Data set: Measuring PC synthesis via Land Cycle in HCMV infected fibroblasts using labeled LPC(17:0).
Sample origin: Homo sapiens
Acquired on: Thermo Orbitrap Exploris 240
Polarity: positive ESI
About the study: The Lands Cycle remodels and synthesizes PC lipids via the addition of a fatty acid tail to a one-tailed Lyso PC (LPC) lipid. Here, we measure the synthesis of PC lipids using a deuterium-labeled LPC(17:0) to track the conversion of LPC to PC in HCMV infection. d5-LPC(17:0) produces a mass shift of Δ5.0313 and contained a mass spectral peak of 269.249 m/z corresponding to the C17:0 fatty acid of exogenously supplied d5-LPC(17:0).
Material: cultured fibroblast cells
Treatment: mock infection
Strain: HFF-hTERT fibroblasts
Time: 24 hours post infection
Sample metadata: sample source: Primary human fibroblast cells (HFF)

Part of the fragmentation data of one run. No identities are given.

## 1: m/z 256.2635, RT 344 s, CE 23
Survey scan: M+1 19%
# m/e	int %
256.263	100.0

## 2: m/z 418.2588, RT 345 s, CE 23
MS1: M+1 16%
# m/e	int %
136.133	100.0
171.924	93.3
418.262	95.9

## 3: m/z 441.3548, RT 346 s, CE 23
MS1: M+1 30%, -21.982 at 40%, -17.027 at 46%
# m/e	int %
69.092	0.8
73.087	0.8
126.874	0.8
167.989	0.7
238.972	0.8
312.254	1.2
318.924	0.7
363.681	1.0
441.355	100.0

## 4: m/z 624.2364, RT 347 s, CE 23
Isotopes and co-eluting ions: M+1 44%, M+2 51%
# m/e	int %
184.073	100.0
185.076	13.7
202.089	21.0
236.933	11.7

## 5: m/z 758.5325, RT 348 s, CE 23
# m/e	int %
149.045	10.0
167.056	4.9
184.073	100.0
221.084	12.4
225.043	5.9
239.095	10.6
281.051	24.0
295.103	5.2
299.062	70.0
300.063	9.3
341.019	6.2
355.070	27.0
356.072	3.5
359.029	22.4
415.036	25.9
416.037	5.4
429.088	38.1
430.089	9.3
503.107	32.3
504.107	10.6
699.460	4.3
740.518	3.7
758.535	28.6

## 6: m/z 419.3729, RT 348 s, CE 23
# m/e	int %
64.971	45.2
107.927	56.0
115.077	44.0
169.152	47.8
202.089	100.0
263.939	44.2
271.223	53.4
378.360	48.4

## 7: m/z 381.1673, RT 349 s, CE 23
# m/e	int %
50.012	1.8
73.977	2.0
78.872	2.1
92.869	2.2
140.965	2.4
150.055	1.9
334.737	2.1
381.167	100.0

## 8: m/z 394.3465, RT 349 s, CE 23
# m/e	int %
89.986	3.3
91.107	3.7
117.023	3.0
209.118	3.3
330.055	2.8
389.202	3.1
394.347	100.0

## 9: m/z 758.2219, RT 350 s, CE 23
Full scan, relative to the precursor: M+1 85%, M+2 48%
# m/e	int %
149.045	3.6
167.056	6.5
184.073	100.0
185.077	3.9
202.089	4.5
221.085	9.0
225.043	7.5
239.095	12.8
281.051	23.8
295.103	4.5
299.062	56.8
341.019	7.5
355.070	28.5
359.028	21.6
415.036	24.1
429.089	39.9
503.107	32.1
575.466	4.4
617.512	4.3
758.222	5.5

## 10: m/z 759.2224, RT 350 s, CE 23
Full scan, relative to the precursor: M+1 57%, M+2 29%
# m/e	int %
86.097	3.2
149.045	6.1
167.055	3.2
184.073	100.0
185.077	4.7
221.085	8.0
225.043	4.3
239.095	5.7
281.051	12.7
282.052	3.8
299.062	28.6
300.063	16.7
355.071	10.2
356.071	9.0
359.029	9.5
360.029	7.7
415.039	7.8
416.036	13.3
429.087	14.4
430.089	13.0
503.109	9.5
504.107	17.1
699.457	3.6
740.526	3.0

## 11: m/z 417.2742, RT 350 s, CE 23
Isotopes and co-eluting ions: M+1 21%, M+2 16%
# m/e	int %
96.114	67.7
100.953	80.7
130.015	100.0
136.078	77.5
160.943	71.1
232.776	69.2
404.294	75.8

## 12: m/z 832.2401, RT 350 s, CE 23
# m/e	int %
182.899	9.2
184.073	94.6
202.089	12.8
221.085	12.4
225.221	7.5
239.095	19.8
281.053	12.6
299.063	31.2
355.070	100.0
359.028	9.3
415.038	9.3
429.090	16.6
500.878	9.2
503.108	8.7
701.972	8.9

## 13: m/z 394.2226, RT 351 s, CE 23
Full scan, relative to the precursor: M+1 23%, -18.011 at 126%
# m/e	int %
84.990	94.0
223.153	100.0
378.694	83.8

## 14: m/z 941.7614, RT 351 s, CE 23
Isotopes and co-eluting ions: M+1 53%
# m/e	int %
117.091	100.0
175.132	74.2
233.175	57.1
252.754	16.4
256.968	16.3
478.811	17.1
548.452	19.2

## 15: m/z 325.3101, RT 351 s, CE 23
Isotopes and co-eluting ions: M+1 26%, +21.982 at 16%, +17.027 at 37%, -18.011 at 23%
# m/e	int %
131.880	41.3
325.310	100.0

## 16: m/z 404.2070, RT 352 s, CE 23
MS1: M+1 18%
# m/e	int %
60.936	100.0
72.961	93.1
111.059	94.8
171.867	86.1
322.923	77.8
337.193	85.4

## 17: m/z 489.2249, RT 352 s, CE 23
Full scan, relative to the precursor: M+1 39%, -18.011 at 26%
# m/e	int %
52.930	2.1
53.982	2.3
57.986	2.6
65.947	2.1
202.089	4.0
209.917	2.4
323.719	2.1
377.189	4.7
400.987	2.4
433.249	8.0
489.225	100.0

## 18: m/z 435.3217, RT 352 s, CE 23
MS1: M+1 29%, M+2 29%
# m/e	int %
81.043	88.4
115.010	100.0
169.924	79.5
235.870	78.4
384.461	76.6

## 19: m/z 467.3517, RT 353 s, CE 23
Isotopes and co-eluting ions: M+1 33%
# m/e	int %
87.006	1.0
117.960	0.9
129.930	0.8
194.803	0.9
275.080	1.1
327.795	0.9
390.014	1.0
406.304	0.9
425.927	0.9
467.351	100.0

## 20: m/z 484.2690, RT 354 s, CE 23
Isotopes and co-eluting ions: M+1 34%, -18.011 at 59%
# m/e	int %
89.060	12.8
176.860	14.1
202.066	24.9
223.971	15.0
247.112	10.9
453.510	13.1
484.275	100.0

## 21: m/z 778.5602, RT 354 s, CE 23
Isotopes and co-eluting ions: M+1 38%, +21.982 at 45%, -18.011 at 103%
# m/e	int %
92.942	3.7
98.860	3.5
146.951	4.0
151.806	3.6
184.073	100.0
185.077	11.9
186.078	5.3
215.780	4.0
290.975	3.8
351.868	4.7
355.975	4.0
437.004	4.4
612.993	4.4
637.482	8.5
746.532	5.8

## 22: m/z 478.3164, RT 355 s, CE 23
# m/e	int %
51.034	97.9
55.025	95.1
259.156	100.0
281.222	96.3
334.064	94.7

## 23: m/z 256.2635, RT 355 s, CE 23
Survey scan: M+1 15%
# m/e	int %
256.263	100.0

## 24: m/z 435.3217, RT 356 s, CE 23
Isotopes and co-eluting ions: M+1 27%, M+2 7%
# m/e	int %
69.485	83.8
70.835	86.5
93.185	83.5
108.770	100.0
147.797	82.4
191.524	87.3

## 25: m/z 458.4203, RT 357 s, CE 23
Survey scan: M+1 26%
# m/e	int %
136.941	9.7
143.970	10.3
163.060	11.8
221.062	9.9
237.079	100.0
299.061	12.4
321.711	10.0

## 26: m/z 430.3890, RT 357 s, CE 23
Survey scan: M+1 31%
# m/e	int %
63.988	21.9
86.045	26.5
304.776	20.8
359.028	32.5
360.029	100.0
361.026	45.3
372.229	19.2

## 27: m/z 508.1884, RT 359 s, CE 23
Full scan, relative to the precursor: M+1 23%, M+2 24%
# m/e	int %
55.095	27.8
59.156	27.0
59.179	28.5
63.185	23.9
65.429	23.3
76.409	28.8
79.862	27.8
157.228	26.4
167.453	28.9
180.792	26.3
214.365	26.4
237.079	100.0

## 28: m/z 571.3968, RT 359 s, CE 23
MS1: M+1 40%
# m/e	int %
571.396	100.0

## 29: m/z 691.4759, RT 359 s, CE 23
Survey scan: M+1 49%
# m/e	int %
183.063	100.0
184.073	35.2
203.071	4.7
213.144	5.0
214.081	16.0
225.837	4.6
229.974	4.6
377.159	7.4
459.234	4.5
691.469	21.5

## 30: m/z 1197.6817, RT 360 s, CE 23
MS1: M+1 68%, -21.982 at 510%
# m/e	int %
336.067	15.6
337.069	0.7
520.507	0.8
884.607	16.6
885.613	2.3
1175.698	0.6
1179.672	19.9
1180.675	2.4
1197.683	100.0

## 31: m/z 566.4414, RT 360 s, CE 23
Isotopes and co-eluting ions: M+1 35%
# m/e	int %
61.980	91.7
84.963	81.8
217.956	86.7
386.422	84.9
515.192	100.0

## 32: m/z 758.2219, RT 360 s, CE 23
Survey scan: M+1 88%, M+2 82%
# m/e	int %
149.045	5.7
184.073	100.0
221.085	7.6
225.043	4.6
239.096	9.6
281.051	17.1
295.104	4.4
299.062	44.4
299.082	3.4
341.018	3.4
355.070	18.3
359.028	15.0
415.036	15.6
429.088	26.2
503.107	21.3
617.514	8.7
714.479	3.1
740.525	9.6
758.224	4.3

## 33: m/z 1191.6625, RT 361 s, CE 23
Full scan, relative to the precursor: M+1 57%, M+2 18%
# m/e	int %
185.819	1.0
261.028	2.2
279.039	1.1
321.049	4.4
336.067	1.2
542.300	22.7
548.183	1.1
606.601	1.3
647.743	1.1
662.341	1.3
780.528	2.7
882.561	2.6
884.607	15.9
885.606	4.1
886.612	1.7
892.592	1.5
900.579	31.1
901.582	1.8
973.774	1.0
1173.653	3.9
1180.153	1.2
1183.686	2.3
1184.692	2.0
1191.669	100.0

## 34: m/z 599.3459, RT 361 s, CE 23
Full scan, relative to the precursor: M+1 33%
# m/e	int %
133.163	4.7
202.066	11.5
211.861	4.8
226.069	7.3
264.268	6.3
314.085	100.0
315.089	7.6
542.470	4.9
590.341	23.6
590.842	22.7
599.346	93.0

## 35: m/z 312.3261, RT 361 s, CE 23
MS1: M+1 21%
# m/e	int %
312.326	100.0

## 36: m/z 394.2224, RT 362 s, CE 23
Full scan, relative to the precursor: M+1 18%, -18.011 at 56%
# m/e	int %
67.911	77.4
70.049	77.5
155.026	92.3
209.118	87.9
250.031	100.0
258.128	74.8
313.855	86.7
322.849	86.0

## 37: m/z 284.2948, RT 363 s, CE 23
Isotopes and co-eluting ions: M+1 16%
# m/e	int %
284.295	100.0

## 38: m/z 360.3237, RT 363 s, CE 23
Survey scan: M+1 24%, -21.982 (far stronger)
# m/e	int %
360.324	100.0

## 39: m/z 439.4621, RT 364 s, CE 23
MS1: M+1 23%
# m/e	int %
57.001	85.7
57.008	89.8
87.962	93.1
94.060	100.0

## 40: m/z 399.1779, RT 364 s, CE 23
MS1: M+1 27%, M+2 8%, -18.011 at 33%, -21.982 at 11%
# m/e	int %
57.070	1.2
81.070	2.3
116.107	2.9
127.112	1.7
134.118	2.9
146.151	0.7
155.143	0.9
179.041	0.8
202.066	1.6
216.039	1.0
219.809	0.8
311.155	0.9
346.259	0.8
380.354	2.4
381.356	2.6
399.178	100.0
